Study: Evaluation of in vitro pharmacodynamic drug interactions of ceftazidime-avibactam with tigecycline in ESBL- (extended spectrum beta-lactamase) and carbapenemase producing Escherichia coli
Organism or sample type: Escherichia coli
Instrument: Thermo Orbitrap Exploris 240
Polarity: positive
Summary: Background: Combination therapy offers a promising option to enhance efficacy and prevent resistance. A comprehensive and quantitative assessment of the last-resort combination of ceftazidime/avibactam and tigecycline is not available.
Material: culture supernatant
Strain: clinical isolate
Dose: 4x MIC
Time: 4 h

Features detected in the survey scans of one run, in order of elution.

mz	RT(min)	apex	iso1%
482.4048	0.72	1.0e6	25
526.4311	0.72	1.0e6	34
406.2434	0.72	9.4e5	26
570.4570	0.72	9.4e5	34
614.4832	0.72	8.6e5	30
438.3788	0.72	8.4e5	27
758.2208	0.72	8.1e5	65
688.5197	0.72	7.3e5	39
380.3369	0.72	7.1e5	-
363.3104	0.72	7.0e5	21
658.5092	0.72	6.4e5	34
496.4204	0.72	5.6e5	-
732.5454	0.72	5.2e5	46
684.2020	0.74	4.8e6	57
702.2127	0.74	1.4e6	53
504.3234	0.74	1.1e6	34
318.2400	0.74	9.5e5	-
626.2148	0.74	8.8e5	60
67.7986	0.74	7.4e5	-
73.7175	0.74	6.7e5	-
475.2971	0.74	6.3e5	31
700.2334	0.74	6.0e5	61
279.2316	0.74	5.8e5	26
269.1382	0.74	5.4e5	-
721.5060	0.74	4.8e5	50
280.2633	0.75	4.1e6	22
338.3415	0.75	3.4e6	24
268.2270	0.75	2.0e6	19
432.2379	0.75	1.7e6	-
776.2310	0.75	9.6e5	67
270.2427	0.75	6.8e5	-
263.2368	0.75	6.1e5	-
334.2350	0.75	5.9e5	-
707.4900	0.75	4.7e5	36
387.1930	0.77	4.2e6	21
294.2425	0.77	2.6e6	20
228.1957	0.77	1.4e6	12
312.2531	0.77	1.3e6	20
310.2375	0.77	7.3e5	-
252.2321	0.77	7.1e5	-
336.2507	0.77	6.9e5	-
322.1582	0.77	6.4e5	-
158.1538	0.77	6.0e5	-
313.2484	0.79	2.1e6	25
298.2739	0.79	2.0e6	17
347.2327	0.79	1.9e6	24
292.2270	0.79	1.1e6	21
314.2688	0.79	8.7e5	-
298.3466	0.79	6.6e5	-
343.2225	0.79	5.1e5	-
384.2856	0.79	5.0e5	-
418.2699	0.79	4.7e5	-
304.2997	0.80	4.4e6	-
299.2327	0.80	3.1e6	17
70.0647	0.80	2.1e6	-
341.2070	0.80	1.3e6	-
200.1644	0.80	1.2e6	-
130.0497	0.80	1.1e6	-
316.2844	0.80	9.1e5	22
60.0443	0.80	8.3e5	-
278.2477	0.80	7.9e5	-
186.1487	0.80	7.1e5	-
315.1912	0.80	6.7e5	-
270.3154	0.80	5.9e5	-
242.2842	0.80	5.7e5	-
356.2543	0.82	4.1e6	-
297.2171	0.82	2.4e6	-
327.1913	0.82	2.1e6	-
453.3070	0.82	1.5e6	-
312.1746	0.82	1.5e6	-
181.1335	0.82	1.2e6	-
315.2277	0.82	1.2e6	-
398.2285	0.82	1.1e6	-
331.2010	0.82	9.4e5	-
372.2494	0.82	7.2e5	-
352.2230	0.82	6.3e5	-
402.2383	0.82	5.5e5	-
213.1597	0.83	5.0e6	12
271.2016	0.83	4.9e6	20
489.3068	0.83	4.4e6	-
392.2543	0.83	4.2e6	-
354.2386	0.83	2.4e6	21
158.1174	0.83	2.0e6	-
305.1858	0.83	1.9e6	-
261.1597	0.83	1.3e6	-
368.2543	0.83	1.3e6	-
301.2121	0.83	9.9e5	-
358.3677	0.83	9.1e5	-
425.2756	0.83	8.2e5	-
381.2150	0.83	7.4e5	-
378.2385	0.83	6.8e5	-
386.2287	0.83	6.6e5	-
402.2231	0.83	6.2e5	-
370.2336	0.83	5.3e5	-
132.1018	0.85	5.7e6	-
257.1859	0.85	3.2e6	14
229.1004	0.85	2.4e6	-
505.3018	0.85	2.3e6	-
471.2813	0.85	2.1e6	31
558.3280	0.85	1.9e6	-
